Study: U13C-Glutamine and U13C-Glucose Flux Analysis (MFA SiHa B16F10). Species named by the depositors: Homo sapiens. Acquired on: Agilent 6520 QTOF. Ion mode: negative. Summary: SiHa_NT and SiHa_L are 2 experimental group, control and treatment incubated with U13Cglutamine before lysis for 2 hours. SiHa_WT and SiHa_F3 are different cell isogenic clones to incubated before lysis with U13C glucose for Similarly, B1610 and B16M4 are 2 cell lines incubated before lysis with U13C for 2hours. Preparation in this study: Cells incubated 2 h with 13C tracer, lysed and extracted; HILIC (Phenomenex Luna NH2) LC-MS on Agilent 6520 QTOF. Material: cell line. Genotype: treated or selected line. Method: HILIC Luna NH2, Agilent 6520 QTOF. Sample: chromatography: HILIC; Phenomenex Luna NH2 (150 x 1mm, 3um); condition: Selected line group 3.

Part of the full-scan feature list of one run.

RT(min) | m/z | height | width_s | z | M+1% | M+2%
15.91 | 391.979 | 1.5e3 | 15 | - | - | -
15.91 | 325.961 | 1.3e3 | 21 | - | - | -
15.92 | 198.918 | 3.6e3 | 17 | - | - | -
15.92 | 367.951 | 3.5e3 | 14 | - | - | -
15.92 | 698.046 | 2.4e3 | 14 | - | - | -
15.92 | 865.115 | 2.1e3 | 13 | - | - | -
15.92 | 387.960 | 1.9e3 | 28 | - | - | -
15.92 | 909.081 | 1.2e3 | 15 | - | - | -
15.94 | 367.948 | 3.5e3 | 16 | - | - | -
15.94 | 190.019 | 3.5e3 | 22 | - | - | -
15.94 | 409.948 | 2.3e3 | 28 | - | - | -
15.94 | 714.024 | 2.1e3 | 16 | 1 | 29 | -
15.94 | 523.014 | 1.9e3 | 14 | - | - | -
15.94 | 345.971 | 1.7e3 | 23 | - | - | -
15.94 | 736.009 | 1.4e3 | 16 | - | - | -
15.96 | 692.037 | 3.2e3 | 16 | 1 | 24 | -
15.96 | 176.935 | 2.6e3 | 21 | - | - | -
15.96 | 329.991 | 2.5e3 | 18 | - | - | -
15.96 | 670.054 | 2.3e3 | 14 | 1 | 29 | -
15.96 | 501.029 | 2.0e3 | 11 | - | - | -
15.96 | 269.991 | 1.9e3 | 6 | - | - | -
15.96 | 425.924 | 1.8e3 | 27 | - | - | -
15.96 | 130.063 | 1.4e3 | 14 | - | - | -
15.96 | 180.910 | 1.2e3 | 15 | - | - | -
15.96 | 757.987 | 1.1e3 | 18 | - | - | -
15.97 | 253.995 | 2.6e3 | 19 | - | - | -
15.97 | 443.952 | 1.9e3 | 23 | - | - | -
15.97 | 314.004 | 1.6e3 | 11 | - | - | -
15.97 | 421.950 | 1.5e3 | 25 | - | - | -
15.97 | 518.964 | 1.5e3 | 7 | - | - | -
15.97 | 460.042 | 1.3e3 | 16 | - | - | -
15.97 | 293.985 | 1.2e3 | 21 | - | - | -
15.99 | 518.959 | 1.5e3 | 20 | - | - | -
15.99 | 403.056 | 1.3e3 | 14 | - | - | -
15.99 | 540.950 | 1.2e3 | 17 | - | - | -
16.01 | 405.977 | 3.6e3 | 26 | 1 | 22 | -
16.04 | 705.994 | 1.3e3 | 108 | - | - | -
16.04 | 1001.926 | 1.1e3 | 8 | - | - | -
16.07 | 317.977 | 1.7e3 | 25 | - | - | -
16.07 | 371.967 | 1.2e3 | 11 | - | - | -
16.09 | 235.994 | 2.6e3 | 17 | - | - | -
16.09 | 635.102 | 2.5e3 | 11 | - | - | -
16.09 | 147.033 | 1.9e3 | 7 | - | - | -
16.09 | 71.017 | 1.9e3 | 19 | - | - | -
16.09 | 116.011 | 1.6e3 | 8 | - | - | -
16.11 | 116.008 | 1.8e3 | 18 | - | - | -
16.11 | 804.087 | 1.8e3 | 12 | - | - | -
16.11 | 130.065 | 1.7e3 | 17 | - | - | -
16.11 | 157.125 | 1.1e3 | 38 | - | - | -
16.11 | 310.088 | 1.1e3 | 14 | - | - | -
16.12 | 118.016 | 3.4e3 | 19 | - | - | -
16.12 | 839.091 | 1.7e3 | 12 | - | - | -
16.12 | 861.077 | 1.3e3 | 12 | - | - | -
16.12 | 826.065 | 1.3e3 | 14 | - | - | -
16.14 | 305.545 | 3.6e3 | 22 | - | - | -
16.14 | 237.994 | 3.3e3 | 29 | - | - | -
16.14 | 177.040 | 1.8e3 | 33 | - | - | -
16.14 | 303.539 | 1.7e3 | 15 | - | - | -
16.14 | 272.003 | 1.4e3 | 7 | - | - | -
16.16 | 494.048 | 1.7e3 | 22 | - | - | -
16.16 | 241.006 | 1.6e3 | 13 | - | - | -
16.16 | 536.069 | 1.5e3 | 22 | - | - | -
16.16 | 655.063 | 1.4e3 | 8 | - | - | -
16.16 | 348.090 | 1.3e3 | 14 | - | - | -
16.16 | 983.002 | 1.2e3 | 194 | - | - | -
16.17 | 235.992 | 2.6e3 | 9 | - | - | -
16.17 | 666.013 | 2.0e3 | 22 | - | - | -
16.17 | 651.061 | 1.8e3 | 19 | - | - | -
16.17 | 188.940 | 1.5e3 | 15 | - | - | -
16.17 | 705.987 | 1.3e3 | 9 | - | - | -
16.17 | 73.029 | 1.3e3 | 27 | - | - | -
16.17 | 641.093 | 1.2e3 | 21 | 1 | 47 | -
16.19 | 563.069 | 3.4e3 | 22 | - | - | -
16.19 | 652.056 | 2.4e3 | 19 | - | - | -
16.19 | 132.033 | 1.6e3 | 19 | - | - | -
16.19 | 270.937 | 1.4e3 | 12 | - | - | -
16.19 | 173.079 | 1.3e3 | 22 | - | - | -
16.19 | 658.074 | 1.1e3 | 10 | - | - | -
16.21 | 587.030 | 2.9e3 | 21 | - | - | -
16.21 | 306.549 | 2.8e3 | 18 | - | - | -
16.21 | 146.041 | 1.5e3 | 9 | - | - | -
16.22 | 649.047 | 2.2e3 | 21 | - | - | -
16.22 | 247.040 | 2.1e3 | 10 | - | - | -
16.22 | 282.036 | 1.7e3 | 11 | - | - | -
16.22 | 601.068 | 1.3e3 | 17 | - | - | -
16.22 | 672.030 | 1.3e3 | 19 | - | - | -
16.22 | 596.063 | 1.2e3 | 19 | - | - | -
16.22 | 656.060 | 1.2e3 | 17 | - | - | -
16.22 | 674.045 | 1.1e3 | 14 | - | - | -
16.22 | 192.957 | 1.1e3 | 15 | - | - | -
16.24 | 639.093 | 1.7e3 | 18 | - | - | -
16.24 | 147.029 | 1.7e3 | 14 | - | - | -
16.24 | 641.101 | 1.4e3 | 18 | - | - | -
16.24 | 198.913 | 1.3e3 | 8 | - | - | -
16.24 | 309.078 | 1.2e3 | 29 | - | - | -
16.24 | 145.099 | 1.1e3 | 35 | - | - | -
16.26 | 592.045 | 2.4e3 | 20 | - | - | -
16.26 | 600.075 | 2.1e3 | 18 | 1 | 55 | -
16.26 | 485.018 | 1.9e3 | 21 | - | - | -
16.26 | 469.045 | 1.8e3 | 21 | - | - | -
